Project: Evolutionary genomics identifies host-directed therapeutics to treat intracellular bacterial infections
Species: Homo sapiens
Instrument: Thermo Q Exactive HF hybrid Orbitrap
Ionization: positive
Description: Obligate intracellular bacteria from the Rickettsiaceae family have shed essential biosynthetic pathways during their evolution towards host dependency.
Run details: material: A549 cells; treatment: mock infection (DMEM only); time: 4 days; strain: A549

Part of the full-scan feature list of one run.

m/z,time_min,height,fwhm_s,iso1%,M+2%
348.2013,4.77,1.4e6,13,-,-
1551.1204,4.77,1.3e6,2,-,-
611.5403,4.77,1.2e6,3,-,-
1422.0880,4.77,9.3e5,2,-,-
871.5697,4.78,2.9e6,4,48,-
628.5377,4.78,2.3e6,6,-,-
676.5278,4.78,2.1e6,4,-,-
882.6000,4.78,2.0e6,5,74,-
1519.0905,4.78,1.5e6,3,126,-
798.5288,4.78,1.4e6,4,-,-
802.6037,4.78,1.2e6,3,-,-
764.5586,4.79,7.6e6,5,56,-
1526.1128,4.79,2.8e6,3,79,-
734.5720,4.79,2.7e6,3,47,-
1493.0783,4.79,1.5e6,6,-,-
1557.1074,4.79,1.2e6,4,-,-
759.5912,4.80,5.1e6,2,-,-
1446.0904,4.80,3.9e6,7,-,-
1463.0885,4.80,3.6e6,3,53,-
1436.0700,4.80,3.5e6,2,-,-
1499.1091,4.80,1.7e6,3,-,-
1470.0722,4.80,1.5e6,5,118,-
804.5513,4.80,9.7e5,4,-,-
1538.1120,4.80,7.2e6,10,106,-
570.5474,4.80,6.3e6,3,39,-
760.5934,4.80,4.9e6,3,-,-
746.5136,4.80,3.0e6,4,66,-
774.5283,4.80,3.0e6,11,-,-
817.5936,4.80,2.7e6,4,-,-
686.5591,4.80,1.6e6,2,-,-
776.5875,4.80,1.5e6,4,-,-
1408.0723,4.80,1.4e6,6,-,-
1550.1156,4.80,1.1e6,4,-,-
1438.0740,4.80,1.0e6,2,-,-
856.5856,4.81,5.0e6,3,53,-
725.5558,4.82,5.8e6,6,-,-
812.5428,4.82,4.8e6,4,48,-
1472.1032,4.82,3.3e6,3,99,-
736.5846,4.82,3.1e6,3,-,-
693.5519,4.82,1.8e6,6,-,-
863.5525,4.82,1.7e6,2,-,-
880.5800,4.82,6.7e6,6,-,-
1441.0762,4.82,2.2e6,2,-,-
1420.1325,4.83,3.9e6,2,-,-
829.6800,4.83,1.6e6,3,-,-
702.4989,4.84,3.5e6,6,-,-
703.2762,4.84,2.7e6,3,-,-
1564.1188,4.84,9.7e6,5,85,51
861.5496,4.84,9.2e6,5,73,-
703.9280,4.84,7.7e6,5,-,-
1393.1125,4.84,7.3e6,4,76,41
726.5604,4.84,3.1e6,6,-,-
698.3921,4.84,2.3e6,5,-,-
1447.1186,4.85,9.3e6,6,104,-
703.2477,4.85,7.8e6,3,40,-
928.5916,4.85,6.3e6,4,55,-
685.5624,4.85,2.5e6,4,-,-
351.5295,4.85,2.0e6,3,-,-
1469.1445,4.85,1.8e6,3,-,-
301.7940,4.86,9.4e6,8,-,-
1419.1244,4.86,5.0e6,5,-,-
1450.1297,4.86,2.2e6,2,-,-
720.5176,4.86,2.2e6,3,-,-
365.3052,4.86,1.3e6,5,-,-
818.5898,4.87,5.1e6,8,-,-
696.4971,4.87,3.4e6,6,-,-
702.5071,4.87,3.3e6,3,-,-
1467.0981,4.87,2.9e6,5,91,-
1590.1365,4.89,4.8e6,3,97,34
676.5284,4.89,2.6e6,4,-,-
819.5934,4.89,3.3e6,7,-,-
888.5677,4.90,7.0e6,4,-,-
1562.1155,4.90,4.1e6,3,87,-
1437.0706,4.90,2.5e6,3,-,-
930.6055,4.90,2.5e6,6,60,-
664.4917,4.91,2.9e6,5,-,-
862.6247,4.91,2.8e6,3,-,-
716.5180,4.91,1.9e6,3,-,-
705.4627,4.92,5.4e6,3,-,-
1470.0675,4.92,4.8e6,3,-,-
1593.0948,4.92,3.9e6,2,66,-
740.6530,4.92,3.7e6,5,-,-
1421.0572,4.92,2.6e6,2,-,-
706.2534,4.92,1.8e6,2,-,-
706.8773,4.92,8.0e6,4,37,-
1543.0780,4.92,4.4e6,2,66,-
706.2192,4.92,3.9e6,3,50,-
1436.0675,4.92,2.6e6,3,-,-
706.8393,4.92,2.5e6,3,-,-
728.5204,4.94,8.4e6,3,42,-
706.1820,4.94,5.8e6,4,-,-
1472.0992,4.94,4.9e6,5,-,-
720.5458,4.94,2.9e6,3,-,-
353.0108,4.94,2.5e6,3,-,-
353.2618,4.94,2.2e6,3,-,-
764.5924,4.94,8.8e6,3,38,-
1477.1028,4.94,7.9e6,5,-,-
1396.0741,4.94,6.0e6,3,75,-
1420.0713,4.94,5.0e6,2,-,-
1497.1065,4.94,3.7e6,2,-,-
301.7991,4.94,3.4e6,5,-,-
1447.0884,4.94,3.1e6,3,-,-
1526.1177,4.94,2.9e6,2,60,-
820.5859,4.94,2.4e6,5,-,-
353.0228,4.94,2.2e6,2,-,-
1435.1132,4.94,2.1e6,3,-,-
728.5597,4.95,3.6e6,3,-,-
369.3515,4.96,5.3e6,5,-,-
740.5217,4.96,4.3e6,3,-,-
1473.1075,4.96,4.0e6,6,-,-
776.5835,4.96,3.3e6,5,-,-
1522.1189,4.96,2.2e6,9,-,-
1564.1314,4.97,1.0e7,4,83,-
1448.1055,4.97,1.0e7,7,-,-
1476.1017,4.97,9.5e6,5,-,-
722.5108,4.97,6.6e6,3,-,-
752.5577,4.97,2.6e6,3,-,-
733.9195,4.97,4.9e6,3,-,-
733.6188,4.99,8.5e6,5,-,-
1478.1068,4.99,3.6e6,5,-,-
858.5998,4.99,3.5e6,8,-,-
1474.1193,4.99,5.4e6,3,70,-
1502.1188,4.99,3.9e6,6,94,-
629.5400,4.99,2.1e6,5,-,-
1449.1084,5.00,8.4e6,8,52,-
732.2095,5.00,8.4e6,3,-,-
790.6086,5.00,6.6e6,4,-,-
366.2687,5.00,5.2e6,4,-,-
366.0178,5.00,4.9e6,4,47,-
366.0317,5.00,4.2e6,4,56,-
1464.3148,5.00,3.9e6,2,-,-
366.2825,5.00,3.5e6,4,-,-
727.0482,5.01,3.8e6,5,-,-
738.1227,5.01,3.8e6,5,-,-
739.1360,5.01,2.2e6,3,-,-
754.5361,5.01,4.6e6,9,46,-
732.2360,5.01,3.8e6,5,-,-
733.6795,5.02,1.0e7,7,36,-
888.5702,5.02,8.9e6,5,37,-
628.5384,5.02,8.3e6,6,-,-
731.4106,5.02,6.0e6,11,-,-
833.6767,5.02,3.3e6,4,-,-
1525.1420,5.03,4.1e6,4,-,-
604.5377,5.03,2.6e6,5,-,-
794.5965,5.04,3.1e6,4,-,-
863.5631,5.05,4.0e6,8,-,-
704.5575,5.06,7.7e6,3,-,-
930.6076,5.06,3.5e6,4,-,-
918.6056,5.06,2.4e6,3,-,-
702.5431,5.06,4.1e6,4,-,-
759.9622,5.06,2.3e6,3,-,-
492.4776,5.06,1.5e6,3,-,-
1437.1368,5.07,7.8e6,5,-,-
759.6539,5.07,6.5e6,3,-,-
714.5069,5.07,6.1e6,4,66,-
1463.1495,5.07,5.5e6,3,-,-
758.9438,5.07,4.8e6,3,-,-
758.4658,5.07,3.9e6,3,-,-
1507.0933,5.07,3.7e6,3,-,-
759.7598,5.07,3.1e6,5,-,-
1570.1036,5.07,3.1e6,4,113,-
859.6912,5.07,1.7e6,2,-,-
758.1977,5.08,4.8e6,4,-,-
372.5228,5.08,2.2e6,7,-,-
372.5345,5.08,2.0e6,7,-,-
732.9028,5.09,7.0e6,3,-,-
1480.0726,5.09,6.5e6,5,-,-
1438.1401,5.09,6.3e6,3,54,-
1544.0893,5.09,5.1e6,3,79,-
1454.0549,5.10,8.6e6,4,98,43
732.9314,5.11,5.6e6,3,-,-
733.6189,5.11,5.6e6,3,-,-
733.2087,5.11,3.5e6,6,-,-
733.4580,5.11,3.0e6,6,-,-
366.0190,5.11,2.2e6,3,-,-
1492.2353,5.11,2.2e6,3,-,-
664.4907,5.11,2.7e6,6,-,-
1463.9908,5.11,2.5e6,3,-,-
366.2815,5.11,1.6e6,3,-,-
833.6763,5.12,2.8e6,3,-,-
1452.1002,5.13,4.2e6,4,102,-
1472.0839,5.13,3.5e6,3,75,-
738.1265,5.13,1.7e6,2,-,-
732.2137,5.14,4.8e6,2,-,-
791.5419,5.14,1.0e7,5,-,-
682.5625,5.14,3.1e6,3,-,-
1494.1446,5.15,4.9e6,3,-,-
826.5596,5.16,3.5e6,6,-,-
780.5907,5.16,4.6e6,6,52,-
520.5086,5.16,2.8e6,9,-,-
454.4614,5.16,2.2e6,4,-,-
792.5450,5.16,2.0e6,3,-,-
758.9506,5.17,8.0e6,3,46,-
1462.1217,5.17,3.7e6,3,-,-
845.6755,5.17,2.5e6,4,-,-
379.2770,5.17,2.1e6,3,-,-
379.2893,5.17,2.0e6,3,-,-
1500.1307,5.18,7.4e6,3,-,-
759.7518,5.18,6.2e6,5,52,-
758.2100,5.18,5.9e6,5,47,-
